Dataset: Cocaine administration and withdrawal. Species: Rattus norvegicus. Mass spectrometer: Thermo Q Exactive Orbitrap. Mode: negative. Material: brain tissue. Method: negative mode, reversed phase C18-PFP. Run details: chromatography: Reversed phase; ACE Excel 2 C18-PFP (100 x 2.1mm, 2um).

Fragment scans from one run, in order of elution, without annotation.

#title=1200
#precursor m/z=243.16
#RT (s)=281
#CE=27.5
#m/z;relative abundance (%)
125.01;100
169.01;20
$$$$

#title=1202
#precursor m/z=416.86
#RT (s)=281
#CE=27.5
#m/z;relative abundance (%)
181.44;5
246.95;4
288.21;3
289.25;5
292.20;5
294.78;12
297.40;4
311.06;17
323.21;3
329.23;17
331.50;4
352.02;4
353.35;6
354.34;17
355.35;18
356.30;3
357.17;4
362.96;4
371.14;4
372.33;17
373.30;100
374.40;12
384.20;5
390.99;4
397.85;13
398.50;11
399.22;5
416.91;13
$$$$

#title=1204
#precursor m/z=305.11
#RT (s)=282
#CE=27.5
#m/z;relative abundance (%)
249.08;4
250.07;4
251.19;4
261.08;4
263.07;4
277.15;100
278.08;16
$$$$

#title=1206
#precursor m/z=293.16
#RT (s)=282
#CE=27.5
#m/z;relative abundance (%)
193.13;46
221.05;37
236.08;100
249.25;39
$$$$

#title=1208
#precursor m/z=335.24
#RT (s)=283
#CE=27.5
#m/z;relative abundance (%)
271.17;4
273.22;100
274.21;17
291.18;22
292.19;3
294.85;9
299.19;6
317.16;66
318.25;14
$$$$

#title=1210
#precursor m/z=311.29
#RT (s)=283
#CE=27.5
#m/z;relative abundance (%)
249.21;100
250.28;20
268.14;4
292.13;4
293.20;55
294.28;9
$$$$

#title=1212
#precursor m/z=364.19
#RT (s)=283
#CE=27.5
#m/z;relative abundance (%)
246.06;100
247.14;12
264.20;3
290.15;10
320.19;100
321.30;6
$$$$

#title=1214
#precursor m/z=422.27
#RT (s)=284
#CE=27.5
#m/z;relative abundance (%)
124.02;38
151.00;7
202.93;19
229.01;3
231.86;27
256.04;45
257.04;6
314.35;4
316.12;100
317.23;13
378.27;5
$$$$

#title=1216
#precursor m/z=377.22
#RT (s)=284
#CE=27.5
#m/z;relative abundance (%)
297.28;100
298.41;15
302.01;4
314.91;11
333.19;8
334.44;5
358.37;5
$$$$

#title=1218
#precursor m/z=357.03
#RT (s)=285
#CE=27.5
#m/z;relative abundance (%)
294.81;13
297.24;18
310.53;3
312.06;7
313.05;28
314.22;100
339.15;19
$$$$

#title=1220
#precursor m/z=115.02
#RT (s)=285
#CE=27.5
#m/z;relative abundance (%)
70.98;8
96.88;1
114.98;100
$$$$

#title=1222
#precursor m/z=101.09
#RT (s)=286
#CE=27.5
#m/z;relative abundance (%)
56.85;12
100.96;100
$$$$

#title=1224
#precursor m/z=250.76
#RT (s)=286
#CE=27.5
#m/z;relative abundance (%)
120.96;5
138.10;13
139.19;7
164.10;4
165.72;7
168.18;4
178.11;18
179.08;38
179.88;3
183.03;8
188.79;75
192.09;6
193.03;4
202.35;4
204.82;13
206.34;100
207.03;78
209.24;11
210.95;7
219.10;20
220.54;10
222.78;3
232.10;4
233.01;37
233.94;10
235.31;27
236.19;11
249.20;11
$$$$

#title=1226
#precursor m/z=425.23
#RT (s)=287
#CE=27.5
#m/z;relative abundance (%)
381.12;100
382.06;25
$$$$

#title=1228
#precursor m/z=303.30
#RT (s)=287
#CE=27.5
#m/z;relative abundance (%)
228.13;3
231.16;100
232.24;5
259.10;12
$$$$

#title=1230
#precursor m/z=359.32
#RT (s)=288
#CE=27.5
#m/z;relative abundance (%)
163.94;4
203.20;6
217.17;6
271.29;8
281.29;5
297.18;100
298.31;23
315.21;77
316.29;19
341.24;47
342.29;13
$$$$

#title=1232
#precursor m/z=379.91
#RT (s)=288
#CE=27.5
#m/z;relative abundance (%)
347.92;100
$$$$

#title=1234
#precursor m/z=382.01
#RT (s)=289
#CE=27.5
#m/z;relative abundance (%)
348.99;32
349.95;100
$$$$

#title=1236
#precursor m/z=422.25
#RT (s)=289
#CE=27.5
#m/z;relative abundance (%)
123.98;22
203.00;5
232.00;17
256.01;26
257.12;4
316.09;100
317.22;16
406.21;3
$$$$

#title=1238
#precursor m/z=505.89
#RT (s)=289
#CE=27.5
#m/z;relative abundance (%)
325.28;4
343.24;18
344.37;6
399.35;4
400.84;25
444.23;100
461.07;6
462.22;6
463.42;3
475.72;4
486.19;4
487.31;37
488.36;8
$$$$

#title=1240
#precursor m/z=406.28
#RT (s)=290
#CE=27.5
#m/z;relative abundance (%)
225.20;3
288.14;36
289.32;4
306.22;4
332.15;22
362.27;100
363.25;11
$$$$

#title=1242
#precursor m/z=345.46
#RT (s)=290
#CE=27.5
#m/z;relative abundance (%)
253.21;3
271.21;9
280.39;50
281.38;100
282.47;59
283.45;10
313.41;4
324.44;18
325.47;33
326.47;23
327.42;4
$$$$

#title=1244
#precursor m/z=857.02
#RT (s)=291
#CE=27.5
#m/z;relative abundance (%)
835.94;6
838.04;4
840.30;82
842.15;40
844.46;100
$$$$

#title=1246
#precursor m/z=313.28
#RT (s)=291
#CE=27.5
#m/z;relative abundance (%)
251.34;100
252.28;9
295.26;34
296.25;4
$$$$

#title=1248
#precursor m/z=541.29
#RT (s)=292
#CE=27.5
#m/z;relative abundance (%)
379.33;100
380.31;20
421.31;5
451.42;3
461.35;4
496.12;3
497.21;5
508.13;13
$$$$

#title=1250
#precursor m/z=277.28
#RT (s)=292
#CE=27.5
#m/z;relative abundance (%)
205.10;43
206.23;7
221.07;7
233.21;100
234.20;16
$$$$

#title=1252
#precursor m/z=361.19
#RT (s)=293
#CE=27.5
#m/z;relative abundance (%)
299.24;100
300.18;18
317.24;25
318.33;5
325.28;3
343.24;39
344.27;7
$$$$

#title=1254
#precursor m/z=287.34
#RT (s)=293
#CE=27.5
#m/z;relative abundance (%)
171.12;7
242.81;4
251.26;8
267.27;9
269.18;100
270.23;17
$$$$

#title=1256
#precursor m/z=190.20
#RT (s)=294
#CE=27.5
#m/z;relative abundance (%)
170.22;1
190.19;100
$$$$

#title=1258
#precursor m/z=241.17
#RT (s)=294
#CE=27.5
#m/z;relative abundance (%)
82.96;3
111.06;7
128.94;100
195.19;4
197.13;5
221.15;3
223.10;78
$$$$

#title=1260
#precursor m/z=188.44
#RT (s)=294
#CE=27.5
#m/z;relative abundance (%)
125.09;1
128.95;1
154.83;1
168.16;1
169.09;4
188.43;100
$$$$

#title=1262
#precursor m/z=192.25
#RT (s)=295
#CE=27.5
#m/z;relative abundance (%)
191.24;100
192.19;23
$$$$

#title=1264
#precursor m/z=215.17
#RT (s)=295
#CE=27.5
#m/z;relative abundance (%)
169.10;39
170.19;5
171.19;4
179.18;7
195.13;6
197.03;100
198.19;12
$$$$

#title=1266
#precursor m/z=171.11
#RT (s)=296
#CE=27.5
#m/z;relative abundance (%)
126.11;1
127.06;1
153.12;1
171.04;100
$$$$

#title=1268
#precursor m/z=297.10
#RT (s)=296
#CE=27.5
#m/z;relative abundance (%)
97.03;3
151.02;100
225.11;43
241.18;3
269.21;4
$$$$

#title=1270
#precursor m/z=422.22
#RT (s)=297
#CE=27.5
#m/z;relative abundance (%)
123.96;52
150.91;5
202.99;23
229.08;5
230.96;4
231.94;26
256.05;37
257.16;5
314.25;5
316.06;100
317.14;18
377.24;4
378.17;4
392.20;6
406.29;8
$$$$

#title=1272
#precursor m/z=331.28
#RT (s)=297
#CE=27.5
#m/z;relative abundance (%)
273.08;3
313.32;100
314.26;24
331.34;5
$$$$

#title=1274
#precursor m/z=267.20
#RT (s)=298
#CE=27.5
#m/z;relative abundance (%)
85.03;6
121.04;4
125.20;3
157.03;41
165.06;5
167.03;12
169.16;8
179.02;99
180.18;15
181.17;18
195.03;9
204.37;3
205.08;10
208.06;3
209.14;5
222.53;11
223.18;64
224.16;18
249.07;100
250.38;7
$$$$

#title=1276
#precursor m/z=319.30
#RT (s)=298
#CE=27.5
#m/z;relative abundance (%)
257.26;13
275.26;17
301.18;100
302.22;20
$$$$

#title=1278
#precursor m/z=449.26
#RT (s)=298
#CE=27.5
#m/z;relative abundance (%)
242.91;20
285.15;5
355.29;6
356.37;3
385.23;100
386.22;16
404.33;6
405.19;3
431.18;8
432.30;4
$$$$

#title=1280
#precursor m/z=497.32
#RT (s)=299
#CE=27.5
#m/z;relative abundance (%)
171.87;25
173.01;15
341.19;5
417.33;100
418.35;25
479.34;8
$$$$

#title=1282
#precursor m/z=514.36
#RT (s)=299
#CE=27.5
#m/z;relative abundance (%)
323.33;1
334.34;1
335.37;1
353.26;7
354.41;1
356.14;1
369.35;2
370.41;1
371.43;4
372.29;2
379.14;1
387.25;1
389.47;1
412.34;2
413.23;1
414.29;1
415.17;1
430.04;1
432.39;2
433.33;1
451.87;1
469.42;1
495.30;1
496.31;7
497.35;2
512.44;2
514.29;100
$$$$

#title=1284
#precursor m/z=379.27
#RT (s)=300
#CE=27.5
#m/z;relative abundance (%)
143.04;15
233.02;6
235.36;100
236.26;11
237.24;45
296.30;4
317.48;12
334.14;6
339.07;30
360.13;6
$$$$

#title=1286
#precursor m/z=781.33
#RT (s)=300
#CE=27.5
#m/z;relative abundance (%)
379.26;100
$$$$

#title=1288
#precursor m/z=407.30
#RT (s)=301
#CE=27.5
#m/z;relative abundance (%)
251.19;7
289.23;13
325.43;6
327.41;12
328.30;3
343.33;79
344.49;26
345.25;100
346.23;25
353.26;16
354.39;5
371.26;14
372.25;3
389.27;6
$$$$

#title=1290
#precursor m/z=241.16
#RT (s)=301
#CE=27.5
#m/z;relative abundance (%)
82.92;13
139.14;5
157.02;27
197.10;16
223.14;100
224.16;11
$$$$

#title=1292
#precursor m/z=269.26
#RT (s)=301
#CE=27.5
#m/z;relative abundance (%)
169.06;37
170.11;4
171.01;8
195.10;4
197.20;10
223.17;22
224.12;7
233.06;3
249.16;6
251.10;100
252.19;15
$$$$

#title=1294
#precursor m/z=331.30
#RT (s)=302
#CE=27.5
#m/z;relative abundance (%)
313.32;100
314.30;23
331.21;5
$$$$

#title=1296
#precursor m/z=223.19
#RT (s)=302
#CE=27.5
#m/z;relative abundance (%)
96.10;13
124.08;11
141.01;100
195.09;7
205.20;7
$$$$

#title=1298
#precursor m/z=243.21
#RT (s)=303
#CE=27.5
#m/z;relative abundance (%)
85.01;4
141.10;14
197.12;100
198.15;8
199.18;3
207.18;7
223.09;8
225.17;13
$$$$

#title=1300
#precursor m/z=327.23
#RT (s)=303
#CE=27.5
#m/z;relative abundance (%)
197.21;3
251.25;7
265.18;36
277.22;4
283.25;3
295.21;100
296.26;15
297.30;9
308.63;6
309.32;17
310.25;3
$$$$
